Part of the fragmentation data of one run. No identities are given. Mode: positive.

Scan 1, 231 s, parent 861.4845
{161.053, 76}
{177.090, 205}
{245.149, 102}
{259.129, 80}
{261.143, 79}
{273.145, 103}
{277.139, 70}
{329.169, 86}
{329.211, 104}
{341.212, 72}
{343.190, 74}
{357.201, 75}
{377.201, 73}
{427.244, 78}
{538.271, 80}
{828.486, 79}
{859.480, 211}
{861.497, 1000}

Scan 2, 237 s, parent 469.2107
{138.035, 437}
{147.116, 302}
{183.029, 362}
{222.099, 427}
{246.129, 578}
{248.147, 699}
{262.122, 498}
{273.124, 317}
{285.151, 307}
{294.082, 392}
{310.091, 1000}
{327.124, 980}
{328.103, 372}
{449.194, 568}
{450.200, 548}
{451.209, 890}
{453.219, 297}
{467.202, 930}

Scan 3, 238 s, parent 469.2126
{242.098, 60}
{244.115, 147}
{246.131, 240}
{247.133, 65}
{248.146, 130}
{262.123, 110}
{292.091, 49}
{310.094, 179}
{327.125, 56}
{328.105, 104}
{329.113, 53}
{334.188, 81}
{387.276, 59}
{449.191, 92}
{451.206, 155}
{452.207, 56}
{467.204, 88}
{469.219, 1000}

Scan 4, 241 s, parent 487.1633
{100.117, 35}
{121.102, 33}
{135.122, 34}
{165.088, 38}
{172.012, 38}
{207.125, 34}
{209.049, 31}
{221.120, 47}
{295.175, 37}
{316.222, 32}
{329.204, 31}
{348.070, 63}
{349.964, 34}
{380.117, 36}
{391.217, 38}
{423.201, 93}
{485.210, 117}
{487.168, 1000}

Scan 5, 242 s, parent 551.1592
{95.051, 46}
{178.994, 51}
{180.139, 181}
{181.117, 46}
{182.142, 49}
{217.107, 74}
{295.148, 188}
{296.157, 79}
{298.137, 52}
{302.206, 61}
{302.237, 47}
{320.152, 54}
{396.098, 47}
{417.222, 60}
{418.218, 51}
{439.204, 282}
{549.297, 59}
{551.167, 1000}

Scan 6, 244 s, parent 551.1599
{61.964, 229}
{163.111, 438}
{172.067, 248}
{180.139, 554}
{211.150, 213}
{278.060, 233}
{295.146, 473}
{296.149, 233}
{389.219, 236}
{397.216, 268}
{412.211, 318}
{417.224, 946}
{418.219, 271}
{439.201, 1000}
{440.199, 477}
{503.133, 395}
{506.245, 217}
{549.298, 260}

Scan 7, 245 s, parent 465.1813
{121.099, 86}
{244.114, 108}
{246.129, 67}
{248.144, 79}
{261.140, 71}
{262.126, 298}
{263.128, 95}
{264.140, 71}
{310.088, 113}
{325.102, 272}
{326.088, 236}
{327.090, 103}
{328.097, 106}
{343.115, 232}
{344.122, 73}
{401.223, 83}
{451.208, 75}
{465.188, 1000}

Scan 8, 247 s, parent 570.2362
{111.026, 284}
{138.036, 721}
{141.006, 310}
{165.057, 259}
{203.041, 254}
{205.113, 284}
{207.102, 315}
{213.152, 294}
{220.113, 401}
{231.158, 320}
{263.155, 1000}
{283.268, 259}
{293.188, 294}
{295.186, 370}
{385.233, 635}
{386.238, 289}
{434.204, 320}
{497.248, 269}

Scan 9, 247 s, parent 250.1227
{95.084, 74}
{105.068, 70}
{121.104, 66}
{124.023, 73}
{131.085, 138}
{135.114, 81}
{138.039, 285}
{140.053, 71}
{161.133, 111}
{174.136, 83}
{177.131, 83}
{179.111, 74}
{193.164, 70}
{211.062, 71}
{232.112, 120}
{234.200, 71}
{248.197, 67}
{250.125, 1000}

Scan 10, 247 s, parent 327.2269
{121.099, 180}
{141.071, 124}
{169.099, 130}
{170.120, 162}
{173.132, 434}
{175.148, 128}
{182.107, 119}
{183.116, 176}
{207.113, 157}
{209.133, 137}
{211.151, 144}
{224.155, 200}
{225.160, 197}
{237.165, 127}
{252.189, 121}
{267.210, 1000}
{268.215, 151}
{285.224, 119}

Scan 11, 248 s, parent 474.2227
{136.070, 281}
{143.086, 212}
{166.060, 212}
{170.109, 223}
{176.012, 212}
{229.072, 200}
{244.165, 269}
{283.030, 235}
{294.130, 215}
{311.096, 254}
{361.196, 327}
{409.224, 346}
{411.187, 219}
{427.754, 208}
{445.907, 277}
{471.168, 1000}
{471.220, 231}
{472.180, 812}

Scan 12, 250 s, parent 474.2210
{107.083, 500}
{155.109, 459}
{185.098, 572}
{195.030, 470}
{225.038, 449}
{228.103, 459}
{247.165, 490}
{269.155, 470}
{271.206, 470}
{309.113, 459}
{406.220, 500}
{416.676, 561}
{423.927, 541}
{454.195, 439}
{471.163, 796}
{471.231, 623}
{472.171, 1000}
{472.220, 500}

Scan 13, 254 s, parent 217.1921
{112.022, 121}
{119.084, 78}
{124.020, 83}
{125.027, 125}
{133.096, 115}
{138.038, 243}
{152.053, 199}
{153.058, 131}
{167.058, 307}
{172.031, 74}
{180.066, 159}
{181.080, 91}
{187.073, 83}
{194.102, 212}
{208.063, 122}
{208.097, 1000}
{209.102, 203}
{217.195, 465}

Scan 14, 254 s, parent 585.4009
{67.991, 103}
{125.032, 113}
{135.090, 89}
{184.041, 97}
{195.114, 104}
{206.098, 116}
{232.119, 103}
{242.729, 109}
{246.135, 158}
{262.109, 99}
{263.161, 161}
{264.146, 97}
{292.158, 101}
{313.181, 109}
{315.191, 1000}
{316.194, 193}
{385.229, 106}
{583.179, 119}

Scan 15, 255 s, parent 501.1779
{69.025, 146}
{107.088, 143}
{109.104, 156}
{168.052, 131}
{189.127, 146}
{211.106, 156}
{293.202, 181}
{303.157, 186}
{319.149, 141}
{335.289, 146}
{351.157, 141}
{435.211, 178}
{439.206, 186}
{444.085, 136}
{457.140, 161}
{498.239, 131}
{499.195, 166}
{501.184, 1000}

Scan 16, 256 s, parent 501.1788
{109.105, 58}
{121.106, 57}
{192.001, 55}
{193.114, 75}
{230.113, 77}
{231.089, 57}
{291.161, 98}
{301.107, 56}
{342.183, 63}
{385.156, 68}
{387.181, 90}
{401.169, 56}
{439.209, 124}
{447.898, 66}
{498.194, 56}
{499.171, 81}
{499.232, 67}
{501.183, 1000}

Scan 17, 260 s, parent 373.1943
{105.950, 74}
{107.046, 70}
{184.127, 67}
{195.117, 74}
{217.152, 64}
{231.143, 66}
{257.143, 75}
{262.183, 64}
{263.180, 66}
{285.184, 81}
{293.207, 1000}
{294.209, 219}
{295.221, 107}
{296.140, 68}
{301.186, 71}
{371.223, 66}
{371.318, 83}
{373.195, 191}

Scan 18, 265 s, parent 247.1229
{107.100, 61}
{119.086, 69}
{124.026, 64}
{125.029, 77}
{125.095, 143}
{138.037, 68}
{159.075, 76}
{162.973, 80}
{165.054, 65}
{175.151, 68}
{184.078, 69}
{199.067, 68}
{205.102, 62}
{210.097, 64}
{227.148, 66}
{245.102, 93}
{245.156, 80}
{247.126, 1000}

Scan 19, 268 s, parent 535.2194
{126.035, 52}
{138.032, 50}
{177.114, 44}
{227.097, 50}
{247.089, 46}
{248.140, 54}
{272.161, 50}
{278.096, 62}
{288.100, 80}
{305.151, 48}
{316.155, 47}
{347.163, 45}
{373.145, 65}
{387.171, 97}
{388.178, 46}
{401.181, 107}
{491.173, 46}
{535.227, 1000}

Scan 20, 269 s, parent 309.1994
{121.065, 711}
{126.040, 152}
{149.095, 491}
{165.079, 164}
{179.074, 170}
{194.126, 530}
{205.084, 226}
{209.117, 185}
{222.136, 277}
{223.128, 232}
{235.131, 1000}
{247.140, 170}
{252.140, 226}
{263.161, 164}
{264.148, 235}
{291.188, 336}
{292.196, 170}
{307.182, 217}

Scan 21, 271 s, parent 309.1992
{149.093, 243}
{166.099, 198}
{181.085, 125}
{193.121, 128}
{194.127, 125}
{222.134, 116}
{223.136, 119}
{235.130, 852}
{236.134, 172}
{249.149, 161}
{252.141, 147}
{253.148, 130}
{263.160, 124}
{264.142, 351}
{265.142, 128}
{291.192, 328}
{292.206, 141}
{309.203, 1000}

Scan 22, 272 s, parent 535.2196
{108.045, 22}
{184.024, 19}
{192.008, 67}
{204.137, 19}
{244.167, 41}
{272.197, 22}
{286.215, 25}
{288.104, 91}
{325.118, 19}
{373.153, 53}
{388.122, 19}
{401.182, 21}
{441.214, 22}
{442.211, 36}
{448.205, 19}
{516.163, 19}
{533.314, 28}
{535.227, 1000}

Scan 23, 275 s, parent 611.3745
{193.087, 188}
{209.083, 174}
{227.095, 249}
{239.096, 1000}
{240.099, 162}
{257.105, 973}
{275.115, 344}
{289.139, 165}
{307.158, 725}
{308.164, 209}
{323.154, 136}
{325.169, 509}
{326.169, 316}
{341.156, 174}
{343.180, 324}
{439.237, 184}
{507.306, 176}
{609.336, 143}

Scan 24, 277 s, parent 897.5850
{239.095, 969}
{240.097, 122}
{257.106, 506}
{275.115, 177}
{307.158, 686}
{325.169, 567}
{326.169, 153}
{331.185, 204}
{343.180, 256}
{344.182, 84}
{439.234, 185}
{507.299, 337}
{508.300, 107}
{575.360, 90}
{611.383, 1000}
{612.386, 371}
{613.390, 112}
{617.400, 97}

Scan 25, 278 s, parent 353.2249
{53.077, 116}
{137.093, 147}
{166.095, 248}
{175.148, 118}
{181.082, 149}
{195.101, 236}
{222.222, 143}
{250.213, 161}
{251.125, 395}
{251.200, 668}
{291.276, 169}
{308.155, 116}
{309.254, 224}
{311.240, 165}
{319.265, 175}
{337.271, 401}
{351.209, 191}
{353.229, 1000}

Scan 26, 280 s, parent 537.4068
{109.102, 203}
{121.101, 125}
{126.040, 138}
{183.138, 238}
{251.202, 980}
{252.201, 168}
{253.068, 138}
{263.198, 188}
{269.208, 260}
{273.081, 140}
{319.257, 127}
{321.276, 252}
{356.133, 173}
{433.328, 144}
{435.345, 140}
{454.200, 207}
{535.298, 241}
{537.415, 1000}

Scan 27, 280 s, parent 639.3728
{149.105, 79}
{166.061, 75}
{166.095, 100}
{180.116, 72}
{195.099, 131}
{246.129, 139}
{257.110, 75}
{265.062, 111}
{309.206, 111}
{310.210, 98}
{313.175, 125}
{336.254, 73}
{353.229, 1000}
{354.234, 183}
{391.127, 77}
{493.208, 76}
{565.320, 105}
{639.375, 155}

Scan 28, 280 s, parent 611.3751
{209.084, 187}
{238.090, 67}
{239.095, 1000}
{240.097, 140}
{253.104, 72}
{257.106, 909}
{275.118, 219}
{276.118, 68}
{307.158, 898}
{308.160, 123}
{325.167, 892}
{326.169, 111}
{341.159, 83}
{343.178, 391}
{439.231, 97}
{507.297, 123}
{523.268, 74}
{611.380, 85}

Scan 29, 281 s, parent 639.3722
{123.045, 86}
{139.034, 97}
{166.094, 206}
{180.114, 69}
{195.101, 75}
{206.123, 66}
{209.089, 68}
{225.110, 76}
{257.114, 123}
{309.198, 105}
{314.183, 110}
{331.186, 68}
{353.228, 1000}
{354.230, 234}
{355.224, 74}
{356.182, 59}
{359.149, 62}
{420.213, 63}

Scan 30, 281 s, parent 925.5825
{216.109, 65}
{233.114, 54}
{245.112, 110}
{257.111, 204}
{258.112, 52}
{313.175, 370}
{314.178, 107}
{325.166, 49}
{331.183, 263}
{332.187, 63}
{353.166, 174}
{354.171, 53}
{611.374, 120}
{639.379, 1000}
{640.385, 384}
{641.394, 91}
{922.011, 196}
{923.007, 117}

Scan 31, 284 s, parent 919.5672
{184.988, 124}
{217.081, 157}
{311.125, 132}
{313.174, 252}
{325.130, 146}
{331.185, 157}
{347.157, 403}
{353.165, 220}
{405.151, 165}
{433.187, 168}
{499.238, 173}
{501.259, 242}
{502.250, 119}
{529.281, 176}
{633.360, 862}
{634.365, 241}
{635.374, 177}
{639.381, 1000}

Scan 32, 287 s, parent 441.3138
{109.101, 312}
{123.120, 158}
{139.111, 136}
{155.106, 264}
{229.071, 174}
{235.207, 238}
{251.201, 1000}
{252.204, 213}
{253.209, 199}
{269.211, 738}
{270.216, 231}
{325.167, 194}
{403.312, 148}
{404.331, 195}
{421.328, 197}
{422.330, 137}
{439.342, 146}
{441.317, 523}

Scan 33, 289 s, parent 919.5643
{211.065, 224}
{217.084, 211}
{313.176, 354}
{325.132, 211}
{325.165, 201}
{331.183, 417}
{347.157, 486}
{349.171, 188}
{350.174, 190}
{353.167, 373}
{401.148, 220}
{405.154, 324}
{501.249, 280}
{519.270, 185}
{615.354, 185}
{633.365, 1000}
{634.366, 234}
{639.383, 970}

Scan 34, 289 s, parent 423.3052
{155.105, 411}
{171.102, 145}
{187.149, 149}
{217.196, 151}
{218.194, 114}
{235.206, 195}
{251.195, 244}
{252.203, 192}
{265.218, 148}
{275.198, 119}
{369.279, 151}
{387.287, 318}
{389.303, 145}
{403.316, 125}
{405.300, 784}
{406.303, 208}
{407.315, 320}
{423.310, 1000}

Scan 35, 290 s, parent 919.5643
{211.065, 240}
{229.078, 307}
{231.031, 181}
{232.031, 167}
{313.176, 258}
{325.168, 224}
{331.186, 262}
{343.180, 169}
{347.156, 224}
{353.163, 207}
{405.153, 187}
{501.248, 402}
{504.276, 177}
{513.254, 191}
{519.263, 226}
{633.360, 965}
{634.369, 600}
{639.376, 1000}

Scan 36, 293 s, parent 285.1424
{93.069, 137}
{99.976, 157}
{109.101, 200}
{114.096, 137}
{127.114, 144}
{141.091, 213}
{149.130, 218}
{153.127, 253}
{155.107, 532}
{155.987, 134}
{205.193, 137}
{209.097, 175}
{229.071, 197}
{233.191, 448}
{247.252, 149}
{251.202, 1000}
{269.212, 246}
{283.153, 210}

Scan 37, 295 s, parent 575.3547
{193.089, 70}
{207.100, 232}
{227.091, 72}
{285.146, 405}
{286.147, 195}
{287.150, 94}
{289.149, 88}
{290.211, 74}
{291.193, 1000}
{292.195, 207}
{293.208, 105}
{305.133, 76}
{309.203, 318}
{311.202, 90}
{438.233, 77}
{462.168, 134}
{465.226, 125}
{573.360, 77}

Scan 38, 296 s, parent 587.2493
{121.104, 103}
{135.115, 83}
{139.044, 88}
{155.111, 158}
{179.003, 95}
{211.068, 188}
{246.139, 87}
{299.854, 92}
{302.122, 215}
{320.173, 92}
{385.139, 85}
{433.818, 88}
{449.162, 112}
{505.176, 1000}
{506.177, 250}
{507.178, 193}
{585.205, 85}
{587.257, 519}

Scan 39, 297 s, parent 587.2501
{138.035, 45}
{247.136, 64}
{248.132, 44}
{288.101, 88}
{302.116, 274}
{303.118, 65}
{315.207, 45}
{413.220, 57}
{421.206, 46}
{439.199, 58}
{441.223, 52}
{505.178, 1000}
{505.241, 64}
{506.180, 498}
{507.177, 195}
{508.178, 101}
{585.243, 59}
{587.257, 901}

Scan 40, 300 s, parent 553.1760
{145.099, 35}
{163.109, 57}
{176.050, 34}
{180.140, 41}
{181.122, 36}
{184.146, 38}
{227.112, 39}
{248.150, 35}
{249.144, 41}
{287.126, 36}
{304.224, 96}
{419.129, 38}
{419.234, 94}
{420.247, 61}
{441.215, 127}
{442.223, 76}
{443.213, 51}
{553.183, 1000}

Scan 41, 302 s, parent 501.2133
{124.025, 573}
{125.029, 585}
{131.097, 695}
{136.082, 598}
{143.086, 610}
{158.967, 573}
{203.072, 768}
{245.144, 573}
{246.136, 732}
{248.147, 951}
{270.129, 598}
{278.109, 647}
{298.103, 744}
{312.844, 598}
{343.261, 659}
{374.257, 585}
{387.874, 561}
{407.213, 1000}

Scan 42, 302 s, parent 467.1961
{91.054, 87}
{135.085, 99}
{140.109, 96}
{154.062, 89}
{174.036, 103}
{182.072, 99}
{243.256, 94}
{262.125, 631}
{263.131, 106}
{325.104, 123}
{326.086, 513}
{327.101, 91}
{343.116, 246}
{344.115, 89}
{344.210, 101}
{365.164, 99}
{403.241, 116}
{467.201, 1000}

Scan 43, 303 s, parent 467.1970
{121.100, 120}
{140.069, 94}
{154.039, 79}
{171.103, 79}
{205.094, 83}
{244.116, 108}
{245.119, 86}
{246.133, 86}
{262.126, 656}
{285.131, 80}
{316.155, 88}
{323.142, 88}
{325.106, 251}
{326.091, 161}
{343.112, 247}
{403.239, 148}
{446.694, 83}
{467.203, 1000}

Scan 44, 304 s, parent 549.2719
{138.041, 210}
{179.157, 230}
{180.137, 506}
{227.100, 222}
{248.148, 951}
{249.146, 412}
{252.140, 259}
{295.147, 802}
{302.113, 284}
{304.229, 428}
{413.223, 222}
{419.231, 358}
{433.201, 440}
{434.195, 271}
{441.220, 1000}
{525.415, 206}
{527.480, 206}
{547.289, 346}

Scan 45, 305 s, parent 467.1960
{140.020, 78}
{198.060, 74}
{233.078, 70}
{262.126, 262}
{263.130, 143}
{297.173, 72}
{325.100, 166}
{326.086, 217}
{327.092, 125}
{328.087, 120}
{329.107, 74}
{338.067, 74}
{343.115, 220}
{344.116, 77}
{345.112, 82}
{371.364, 64}
{465.339, 68}
{467.201, 1000}

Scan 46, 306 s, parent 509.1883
{138.038, 229}
{139.047, 127}
{150.037, 82}
{151.046, 76}
{153.056, 107}
{164.056, 78}
{165.062, 142}
{190.067, 106}
{204.084, 137}
{218.099, 88}
{219.024, 76}
{232.114, 124}
{243.101, 83}
{278.100, 88}
{279.105, 81}
{370.093, 164}
{467.152, 79}
{509.194, 1000}

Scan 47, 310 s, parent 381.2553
{147.114, 104}
{212.926, 91}
{218.159, 126}
{251.107, 86}
{257.161, 84}
{273.190, 83}
{275.194, 140}
{301.214, 259}
{307.228, 99}
{315.230, 247}
{316.229, 150}
{331.225, 103}
{333.241, 286}
{334.243, 191}
{349.233, 322}
{350.235, 134}
{355.193, 167}
{381.261, 1000}

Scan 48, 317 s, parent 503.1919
{95.080, 897}
{115.057, 1000}
{136.128, 932}
{169.127, 776}
{170.052, 948}
{226.093, 793}
{241.171, 983}
{276.148, 966}
{290.055, 741}
{330.664, 811}
{345.155, 1000}
{362.844, 776}
{380.121, 845}
{441.208, 759}
{441.252, 932}
{451.216, 776}
{500.197, 776}
{501.224, 776}

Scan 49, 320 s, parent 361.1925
{121.106, 131}
{135.097, 101}
{147.118, 94}
{169.135, 92}
{183.028, 74}
{198.955, 81}
{227.052, 111}
{238.134, 82}
{262.951, 82}
{286.331, 96}
{295.206, 77}
{313.182, 89}
{318.662, 92}
{323.906, 82}
{341.273, 87}
{343.236, 91}
{359.214, 128}
{361.196, 1000}

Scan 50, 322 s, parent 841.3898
{163.114, 169}
{217.122, 128}
{229.118, 140}
{289.140, 148}
{331.244, 140}
{355.181, 242}
{357.199, 128}
{373.187, 131}
{375.205, 299}
{391.198, 554}
{393.215, 920}
{394.229, 248}
{429.213, 186}
{473.198, 168}
{489.183, 614}
{490.188, 128}
{491.195, 317}
{841.402, 1000}

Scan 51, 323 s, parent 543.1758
{125.029, 52}
{142.036, 49}
{145.014, 49}
{165.157, 66}
{168.094, 51}
{192.082, 50}
{219.102, 74}
{241.107, 53}
{244.112, 52}
{246.128, 75}
{247.136, 69}
{271.081, 49}
{278.104, 104}
{290.112, 61}
{404.086, 149}
{416.846, 49}
{418.803, 58}
{543.183, 1000}

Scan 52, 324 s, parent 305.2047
{119.083, 414}
{121.916, 566}
{133.108, 444}
{161.097, 444}
{179.099, 515}
{180.116, 495}
{207.136, 444}
{217.187, 515}
{219.176, 434}
{225.941, 424}
{233.190, 919}
{235.164, 697}
{263.196, 1000}
{265.932, 505}
{276.049, 556}
{285.184, 444}
{285.224, 748}
{286.225, 586}

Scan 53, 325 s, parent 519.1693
{151.038, 62}
{163.119, 70}
{214.122, 60}
{242.147, 86}
{262.989, 62}
{275.166, 65}
{280.118, 60}
{298.226, 57}
{312.235, 60}
{373.137, 57}
{387.251, 61}
{433.226, 64}
{441.285, 104}
{441.735, 60}
{455.091, 66}
{465.282, 62}
{517.205, 89}
{519.175, 1000}

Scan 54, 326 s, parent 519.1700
{135.083, 609}
{136.047, 621}
{145.107, 586}
{147.119, 770}
{194.922, 609}
{224.152, 621}
{242.159, 804}
{284.209, 655}
{288.103, 1000}
{308.991, 666}
{317.143, 621}
{338.653, 609}
{382.959, 609}
{390.155, 632}
{397.673, 770}
{439.193, 666}
{471.193, 655}
{517.667, 598}

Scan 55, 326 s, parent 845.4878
{161.061, 444}
{177.090, 485}
{189.092, 526}
{245.154, 386}
{257.147, 544}
{313.173, 409}
{346.214, 439}
{391.205, 1000}
{393.217, 783}
{411.205, 421}
{427.240, 397}
{471.177, 409}
{491.198, 450}
{493.182, 427}
{841.410, 766}
{842.400, 643}
{843.412, 509}
{843.492, 707}

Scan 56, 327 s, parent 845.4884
{161.054, 84}
{162.061, 55}
{191.104, 76}
{222.122, 58}
{245.148, 121}
{257.150, 85}
{261.140, 83}
{354.136, 60}
{385.227, 103}
{392.208, 104}
{453.178, 60}
{519.176, 59}
{841.394, 65}
{841.568, 57}
{842.548, 55}
{843.401, 72}
{843.490, 110}
{845.500, 1000}

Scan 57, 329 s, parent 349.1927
{133.025, 24}
{191.188, 24}
{208.123, 24}
{223.138, 31}
{225.122, 23}
{247.146, 24}
{269.076, 23}
{271.285, 24}
{279.157, 23}
{281.148, 23}
{300.917, 23}
{301.096, 33}
{328.655, 23}
{333.243, 43}
{339.136, 26}
{347.165, 25}
{347.256, 51}
{349.198, 1000}

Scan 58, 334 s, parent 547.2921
{155.072, 66}
{245.082, 55}
{257.152, 62}
{285.147, 1000}
{286.149, 157}
{286.850, 66}
{287.157, 58}
{294.092, 71}
{303.159, 62}
{327.185, 65}
{338.235, 66}
{340.134, 57}
{394.160, 85}
{439.183, 61}
{452.979, 72}
{475.199, 79}
{513.205, 61}
{545.347, 107}

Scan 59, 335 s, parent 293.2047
{105.070, 543}
{107.086, 483}
{133.062, 431}
{142.131, 448}
{149.029, 758}
{149.137, 474}
{158.925, 431}
{160.132, 1000}
{161.132, 543}
{211.867, 509}
{229.156, 465}
{252.080, 491}
{259.108, 414}
{259.157, 414}
{273.219, 612}
{277.215, 707}
{291.152, 431}
{291.193, 655}

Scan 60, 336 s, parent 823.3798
{157.101, 326}
{159.117, 374}
{161.120, 352}
{197.006, 226}
{237.060, 263}
{245.148, 233}
{248.153, 285}
{288.921, 289}
{341.218, 574}
{407.179, 1000}
{409.182, 285}
{410.184, 378}
{473.189, 245}
{505.159, 930}
{506.158, 352}
{684.293, 271}
{796.395, 278}
{820.498, 281}

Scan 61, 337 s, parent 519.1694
{121.102, 209}
{151.111, 162}
{171.084, 159}
{243.055, 153}
{246.136, 224}
{248.149, 586}
{263.164, 240}
{264.139, 215}
{273.179, 215}
{274.134, 184}
{284.110, 156}
{355.146, 156}
{357.056, 181}
{358.147, 162}
{407.217, 199}
{433.189, 252}
{504.370, 181}
{517.213, 1000}

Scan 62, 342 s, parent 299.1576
{145.112, 83}
{153.135, 76}
{154.030, 76}
{155.106, 64}
{177.135, 70}
{179.157, 65}
{183.032, 71}
{183.073, 67}
{221.135, 65}
{223.063, 73}
{229.072, 68}
{233.005, 65}
{245.045, 67}
{254.135, 74}
{259.060, 67}
{278.067, 67}
{297.182, 469}
{299.161, 1000}

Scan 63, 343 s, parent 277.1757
{128.057, 88}
{144.092, 87}
{145.099, 76}
{151.150, 64}
{159.118, 74}
{177.089, 144}
{179.107, 160}
{189.122, 119}
{206.950, 60}
{219.138, 85}
{221.117, 316}
{222.124, 103}
{231.140, 78}
{232.137, 61}
{235.168, 352}
{257.188, 68}
{275.123, 113}
{277.179, 1000}

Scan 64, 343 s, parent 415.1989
{105.070, 74}
{107.090, 61}
{119.106, 54}
{162.042, 60}
{173.111, 49}
{180.085, 65}
{206.098, 124}
{215.063, 60}
{219.092, 53}
{241.144, 53}
{249.143, 199}
{293.093, 49}
{297.186, 61}
{321.179, 59}
{371.219, 56}
{410.189, 65}
{413.268, 62}
{415.204, 1000}

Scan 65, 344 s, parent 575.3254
{135.118, 107}
{173.139, 83}
{193.059, 96}
{213.085, 105}
{213.146, 80}
{259.080, 85}
{277.145, 93}
{277.181, 96}
{279.173, 85}
{299.162, 1000}
{300.163, 184}
{300.200, 86}
{317.169, 122}
{344.121, 80}
{429.143, 95}
{434.217, 96}
{525.150, 80}
{573.339, 117}

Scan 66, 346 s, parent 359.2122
{129.070, 92}
{135.080, 104}
{147.082, 94}
{151.036, 90}
{163.091, 108}
{181.124, 96}
{189.090, 161}
{199.148, 104}
{209.132, 89}
{213.172, 92}
{220.931, 90}
{230.127, 1000}
{231.134, 113}
{271.130, 283}
{285.159, 99}
{299.160, 189}
{357.165, 122}
{357.204, 129}

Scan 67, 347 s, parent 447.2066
{100.024, 274}
{138.038, 549}
{154.064, 270}
{178.065, 480}
{179.076, 451}
{246.132, 926}
{247.133, 299}
{248.151, 421}
{280.118, 1000}
{281.120, 368}
{282.122, 490}
{307.130, 647}
{308.110, 872}
{349.060, 279}
{381.206, 274}
{419.217, 314}
{420.220, 456}
{443.246, 279}

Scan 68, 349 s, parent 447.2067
{138.037, 356}
{148.998, 145}
{165.063, 269}
{175.078, 145}
{178.072, 209}
{185.101, 147}
{191.092, 137}
{218.103, 243}
{246.133, 700}
{247.137, 271}
{280.120, 1000}
{281.120, 194}
{282.117, 186}
{307.129, 685}
{307.174, 139}
{308.118, 478}
{419.220, 163}
{445.229, 145}

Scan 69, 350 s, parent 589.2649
{107.963, 441}
{135.115, 373}
{182.051, 373}
{192.012, 457}
{194.011, 390}
{208.109, 381}
{216.109, 424}
{223.141, 466}
{248.155, 390}
{278.112, 441}
{280.137, 721}
{302.121, 1000}
{303.125, 865}
{456.826, 424}
{463.816, 415}
{491.203, 712}
{510.072, 432}
{587.368, 466}

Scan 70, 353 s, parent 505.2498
{133.085, 75}
{155.993, 83}
{169.086, 69}
{201.148, 69}
{217.098, 94}
{224.117, 84}
{241.082, 74}
{248.108, 81}
{248.146, 1000}
{249.147, 190}
{250.157, 125}
{399.195, 90}
{443.205, 90}
{459.210, 196}
{460.220, 125}
{498.186, 96}
{503.199, 105}
{503.351, 267}

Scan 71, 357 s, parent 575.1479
{125.029, 112}
{138.036, 190}
{165.060, 52}
{204.090, 46}
{219.111, 38}
{246.129, 73}
{247.138, 97}
{248.146, 74}
{278.107, 70}
{279.100, 46}
{280.107, 56}
{417.208, 40}
{436.061, 46}
{510.144, 41}
{559.322, 39}
{571.318, 42}
{573.280, 50}
{575.156, 1000}

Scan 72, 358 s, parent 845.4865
{177.095, 146}
{219.100, 105}
{243.102, 193}
{248.149, 108}
{260.131, 117}
{261.112, 192}
{282.227, 98}
{297.237, 98}
{311.202, 96}
{357.207, 115}
{367.236, 94}
{388.259, 98}
{397.220, 96}
{491.199, 99}
{539.329, 101}
{843.397, 120}
{843.488, 256}
{845.497, 1000}

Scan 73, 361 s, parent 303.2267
{105.070, 48}
{118.072, 53}
{119.085, 50}
{147.123, 51}
{149.095, 46}
{155.092, 56}
{161.090, 46}
{172.104, 49}
{199.111, 89}
{199.157, 56}
{207.145, 59}
{216.097, 50}
{217.122, 47}
{223.941, 66}
{261.040, 67}
{286.227, 53}
{301.141, 1000}
{301.211, 123}

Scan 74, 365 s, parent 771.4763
{135.087, 96}
{153.023, 89}
{213.105, 170}
{248.132, 86}
{283.117, 83}
{299.158, 79}
{311.181, 83}
{318.115, 114}
{367.175, 77}
{368.240, 83}
{393.223, 81}
{417.220, 83}
{421.230, 95}
{509.837, 98}
{729.020, 81}
{729.251, 83}
{768.534, 153}
{771.485, 1000}

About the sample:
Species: Cyanobacteria
Instrument: maXis
Preparation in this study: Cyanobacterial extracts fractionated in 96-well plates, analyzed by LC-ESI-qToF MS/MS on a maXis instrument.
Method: LC-ESI-qToF MS/MS, maXis
Project: Cyanobacteria
